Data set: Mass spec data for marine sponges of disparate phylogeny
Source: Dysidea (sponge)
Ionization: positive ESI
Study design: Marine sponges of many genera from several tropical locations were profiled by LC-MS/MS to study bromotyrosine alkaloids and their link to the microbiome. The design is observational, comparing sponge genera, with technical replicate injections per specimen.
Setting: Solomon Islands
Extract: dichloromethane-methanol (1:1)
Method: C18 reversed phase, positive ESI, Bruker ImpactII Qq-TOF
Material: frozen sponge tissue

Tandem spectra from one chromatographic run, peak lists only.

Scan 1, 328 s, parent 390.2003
(161.132 198) | (189.127 211) | (191.143 158) | (232.133 220) | (316.190 416) | (356.159 181) | (358.175 278) | (375.237 278) | (388.187 399) | (390.198 999)

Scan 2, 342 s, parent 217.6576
(84.081 151) | (115.099 410) | (217.657 999)

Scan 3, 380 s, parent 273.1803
(70.065 62) | (93.070 51) | (105.070 62) | (107.085 49) | (121.101 73) | (124.075 59) | (131.085 53) | (175.119 69) | (185.133 48) | (273.181 999)

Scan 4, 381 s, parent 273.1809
(70.065 66) | (93.070 71) | (105.070 94) | (121.101 74) | (124.075 74) | (124.112 71) | (175.118 105) | (185.133 65) | (273.181 999)

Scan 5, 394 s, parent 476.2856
(121.101 195) | (135.116 67) | (175.118 68) | (189.127 55) | (203.143 191) | (213.127 56) | (230.153 62) | (231.137 169) | (247.180 61) | (256.170 112) | (341.223 71) | (458.328 52) | (460.285 86) | (473.238 84) | (474.255 63) | (476.286 999)

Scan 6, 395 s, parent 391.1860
(135.117 126) | (152.070 47) | (177.088 999) | (178.090 80) | (207.098 420) | (208.101 40) | (253.140 30) | (283.151 722) | (284.153 96) | (359.203 124) | (360.205 21) | (389.279 27)

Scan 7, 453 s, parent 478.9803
(94.066 57) | (95.073 78) | (121.102 22) | (130.042 482) | (131.047 41) | (132.039 115) | (166.018 473) | (167.022 29) | (168.015 270) | (170.012 20) | (201.995 999) | (202.998 60) | (203.992 860) | (204.995 44) | (205.989 172) | (441.006 114) | (443.004 171) | (444.007 28) | (445.001 104) | (476.275 24) | (476.983 156) | (477.296 34) | (478.981 386)

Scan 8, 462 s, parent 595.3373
(244.170 267) | (245.173 49) | (288.160 50) | (290.175 999) | (291.178 184) | (292.181 20)

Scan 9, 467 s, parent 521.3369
(96.045 48) | (154.050 32) | (232.170 999) | (233.173 160) | (244.170 439) | (245.173 73) | (290.175 987) | (291.179 173) | (518.332 20) | (521.339 24)

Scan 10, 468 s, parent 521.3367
(96.045 51) | (135.116 35) | (232.170 999) | (233.173 178) | (244.169 445) | (245.173 61) | (290.175 967) | (291.178 175) | (501.308 35) | (518.332 65) | (519.326 67) | (521.335 56)

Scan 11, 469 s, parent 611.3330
(244.169 296) | (245.173 53) | (288.159 569) | (289.163 112) | (290.175 999) | (291.179 181) | (292.181 26) | (302.175 22) | (320.186 179) | (321.189 34)

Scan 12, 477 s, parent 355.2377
(161.133 55) | (213.128 35) | (257.130 34) | (272.152 43) | (288.196 53) | (289.199 70) | (325.192 65) | (339.205 35) | (340.215 105) | (341.218 35) | (353.199 50) | (353.223 49) | (355.239 999)

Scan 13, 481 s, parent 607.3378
(135.117 31) | (202.135 25) | (213.127 22) | (242.154 179) | (243.157 25) | (244.169 69) | (258.150 26) | (274.180 170) | (275.183 32) | (286.144 238) | (287.147 46) | (288.159 999) | (289.163 181) | (290.174 91) | (302.175 170) | (303.178 33) | (317.167 36) | (318.170 197) | (319.173 37) | (320.186 889) | (321.189 160) | (322.191 27) | (332.189 21) | (333.196 25) | (393.180 94) | (394.185 33) | (409.211 29) | (425.209 24) | (435.192 23) | (453.203 201) | (454.206 70) | (471.213 102) | (472.217 28) | (589.327 57) | (605.323 80) | (607.338 742)

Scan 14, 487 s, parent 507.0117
(145.065 44) | (180.034 224) | (182.031 113) | (216.011 999) | (217.014 72) | (218.008 859) | (219.011 54) | (220.005 151) | (471.035 21) | (505.015 71) | (507.012 155)

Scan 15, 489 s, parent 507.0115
(145.065 36) | (180.034 189) | (182.031 100) | (216.011 999) | (217.014 76) | (218.008 811) | (219.011 53) | (220.005 140) | (471.035 23) | (505.015 85) | (507.012 169)

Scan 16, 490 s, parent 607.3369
(242.154 208) | (243.157 34) | (245.154 70) | (288.159 999) | (289.163 180) | (290.174 94) | (290.269 81) | (320.186 353) | (321.189 57)

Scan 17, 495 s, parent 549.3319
(121.102 58) | (185.132 91) | (213.128 73) | (230.154 999) | (231.158 179) | (242.153 274) | (244.169 43) | (262.180 196) | (288.159 495) | (289.164 83) | (290.174 162) | (302.175 502) | (303.179 103) | (320.186 543) | (321.188 104) | (475.331 59) | (517.308 61) | (519.320 42) | (531.322 82) | (546.349 43) | (547.322 50) | (547.349 71) | (549.332 405)

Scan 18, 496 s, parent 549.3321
(121.102 52) | (185.133 109) | (213.128 127) | (230.154 999) | (231.157 192) | (232.169 65) | (242.153 223) | (262.181 325) | (263.184 54) | (270.148 91) | (288.159 542) | (289.164 89) | (290.175 305) | (302.175 804) | (303.178 168) | (320.186 544) | (321.189 99) | (519.322 53) | (531.323 73) | (532.323 56) | (546.346 56) | (547.321 75) | (547.348 87) | (549.333 520)

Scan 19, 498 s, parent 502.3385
(112.087 46) | (114.103 43) | (135.117 58) | (216.011 127) | (232.170 126) | (326.222 82) | (345.266 58) | (389.256 126) | (499.293 66) | (502.340 999)

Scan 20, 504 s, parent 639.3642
(119.086 25) | (185.132 39) | (213.127 51) | (242.154 123) | (243.157 21) | (270.149 52) | (288.159 146) | (289.163 28) | (302.175 999) | (303.178 225) | (304.182 25) | (320.186 472) | (321.189 88)

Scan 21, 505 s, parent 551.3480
(93.071 27) | (110.060 24) | (119.085 50) | (121.101 36) | (135.117 38) | (173.132 23) | (182.081 31) | (185.133 121) | (186.137 20) | (187.148 25) | (203.142 21) | (213.127 99) | (214.130 21) | (230.154 45) | (231.138 41) | (232.170 401) | (233.173 58) | (242.154 166) | (243.158 27) | (248.165 146) | (270.149 73) | (288.160 335) | (289.164 61) | (292.191 29) | (302.175 999) | (303.178 189) | (304.181 29) | (320.186 759) | (321.190 145) | (517.306 25) | (519.322 30) | (531.323 31) | (549.333 137) | (551.348 142)

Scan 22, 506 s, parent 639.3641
(119.086 27) | (185.133 59) | (213.127 59) | (242.154 114) | (270.149 46) | (288.159 255) | (289.163 47) | (302.175 999) | (303.178 193) | (304.182 22) | (320.186 730) | (321.189 141)

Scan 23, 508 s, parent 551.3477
(119.086 38) | (121.101 21) | (150.091 21) | (182.081 21) | (185.132 119) | (187.148 22) | (213.127 88) | (231.138 22) | (232.170 167) | (233.173 26) | (242.154 171) | (243.157 27) | (248.165 20) | (270.149 67) | (288.159 330) | (289.163 63) | (292.191 25) | (302.175 999) | (303.178 182) | (304.182 22) | (320.186 716) | (321.189 131) | (322.192 20) | (549.332 46) | (551.347 31)

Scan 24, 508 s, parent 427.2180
(87.027 45) | (99.044 999) | (100.048 50) | (207.185 22) | (243.162 134) | (245.160 39) | (293.205 28) | (329.182 223) | (330.184 39) | (331.179 72) | (427.218 894)

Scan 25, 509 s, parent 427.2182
(87.027 51) | (99.044 999) | (100.048 49) | (207.185 27) | (243.162 157) | (244.166 25) | (245.159 43) | (293.204 32) | (329.182 204) | (330.185 44) | (331.179 68) | (427.218 871)

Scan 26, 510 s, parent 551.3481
(119.086 72) | (121.101 28) | (178.086 23) | (182.081 24) | (185.132 129) | (186.136 21) | (187.148 20) | (213.127 114) | (214.130 23) | (230.153 69) | (231.138 33) | (232.169 261) | (233.173 38) | (242.154 168) | (243.158 31) | (246.185 44) | (248.165 41) | (254.249 39) | (262.180 66) | (270.150 68) | (272.258 29) | (276.197 24) | (288.160 373) | (289.163 70) | (290.175 57) | (292.191 25) | (301.141 53) | (302.175 999) | (303.179 170) | (304.182 23) | (320.186 849) | (321.190 144) | (322.194 22) | (519.321 24) | (549.333 88) | (551.348 122)

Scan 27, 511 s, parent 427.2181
(87.027 48) | (99.044 999) | (100.048 51) | (207.186 22) | (243.162 145) | (244.166 24) | (245.160 44) | (293.205 29) | (329.182 221) | (330.184 35) | (331.179 74) | (341.198 24) | (427.218 914)

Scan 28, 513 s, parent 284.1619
(284.162 999)

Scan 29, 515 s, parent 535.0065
(143.026 272) | (144.033 65) | (171.021 94) | (178.086 65) | (179.003 613) | (181.000 317) | (201.995 173) | (203.992 134) | (206.997 573) | (208.995 305) | (214.063 104) | (242.974 669) | (244.971 522) | (246.968 85) | (250.040 305) | (252.037 161) | (262.180 229) | (273.147 578) | (274.150 92) | (284.162 794) | (285.166 126) | (286.016 999) | (287.020 119) | (288.014 815) | (289.017 83) | (290.011 147) | (302.173 135) | (471.957 72) | (473.956 147) | (475.952 106) | (515.000 72) | (516.997 136) | (518.993 107) | (533.010 159) | (533.338 93) | (535.008 347)

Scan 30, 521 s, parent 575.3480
(135.117 33) | (228.175 29) | (286.180 17) | (351.243 14) | (395.233 42) | (409.177 19) | (424.199 17) | (439.223 646) | (440.227 197) | (441.231 35) | (572.349 41) | (573.342 27) | (575.349 999)

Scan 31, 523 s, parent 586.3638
(135.117 43) | (240.176 17) | (276.194 25) | (316.193 21) | (331.217 93) | (332.223 36) | (333.233 52) | (375.207 40) | (437.297 38) | (439.309 18) | (451.222 34) | (452.319 20) | (467.342 181) | (468.346 71) | (469.357 179) | (470.361 58) | (499.332 60) | (500.337 20) | (511.334 54) | (512.334 19) | (513.348 813) | (514.351 296) | (515.354 51) | (542.374 36) | (583.362 26) | (584.350 25) | (584.381 36) | (586.364 999)

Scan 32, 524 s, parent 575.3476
(135.117 33) | (228.175 28) | (286.181 23) | (395.234 43) | (409.176 20) | (424.200 21) | (426.215 14) | (439.223 700) | (440.226 221) | (441.231 41) | (572.348 21) | (573.340 15) | (575.349 999)

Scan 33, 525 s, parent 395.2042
(135.117 25) | (170.033 25) | (185.042 836) | (186.046 59) | (335.183 999) | (336.187 189) | (337.189 24) | (379.301 23) | (393.048 42) | (393.245 24) | (395.204 69)

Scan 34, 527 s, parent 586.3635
(135.117 71) | (331.217 117) | (332.223 42) | (333.233 53) | (375.208 60) | (422.184 36) | (437.296 41) | (451.223 44) | (467.342 167) | (468.344 67) | (469.359 166) | (470.361 51) | (499.333 54) | (511.333 45) | (513.348 750) | (514.351 285) | (515.354 64) | (542.316 56) | (542.374 42) | (583.363 62) | (584.349 119) | (586.365 999)

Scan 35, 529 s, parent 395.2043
(185.042 729) | (335.183 999) | (336.187 157) | (395.206 103)

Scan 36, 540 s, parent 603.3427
(138.055 265) | (139.058 24) | (166.050 128) | (274.180 337) | (275.184 67) | (302.175 999) | (303.179 189)

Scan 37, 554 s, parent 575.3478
(107.086 26) | (135.117 139) | (228.176 18) | (286.181 26) | (310.241 44) | (310.743 29) | (330.122 16) | (395.234 41) | (409.175 25) | (424.202 29) | (439.223 700) | (440.226 188) | (441.232 35) | (575.348 999)

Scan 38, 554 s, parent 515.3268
(143.026 33) | (171.022 10) | (179.003 80) | (206.998 78) | (242.974 164) | (243.978 12) | (285.148 8) | (310.241 20) | (310.742 8) | (371.270 8) | (390.232 24) | (391.234 9) | (425.296 8) | (457.942 90) | (458.947 15) | (469.285 205) | (470.288 66) | (471.291 10) | (471.338 8) | (484.309 306) | (485.313 107) | (486.285 12) | (486.316 27) | (500.303 47) | (501.310 13) | (515.327 999)

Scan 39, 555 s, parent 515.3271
(143.027 23) | (171.021 8) | (179.003 52) | (206.998 52) | (242.975 98) | (285.147 9) | (310.241 21) | (310.742 11) | (390.231 28) | (391.236 8) | (425.296 12) | (440.319 11) | (457.943 48) | (469.286 250) | (470.290 79) | (471.292 13) | (484.310 384) | (485.313 137) | (486.287 13) | (486.317 29) | (500.305 52) | (501.309 18) | (515.328 999)

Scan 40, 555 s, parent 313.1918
(135.117 26) | (152.071 34) | (177.066 167) | (179.082 39) | (261.186 35) | (262.189 27) | (267.186 36) | (268.190 28) | (295.217 28) | (295.719 159) | (296.221 50) | (302.727 55) | (303.230 27) | (310.241 97) | (310.742 999) | (311.244 295) | (313.192 90)
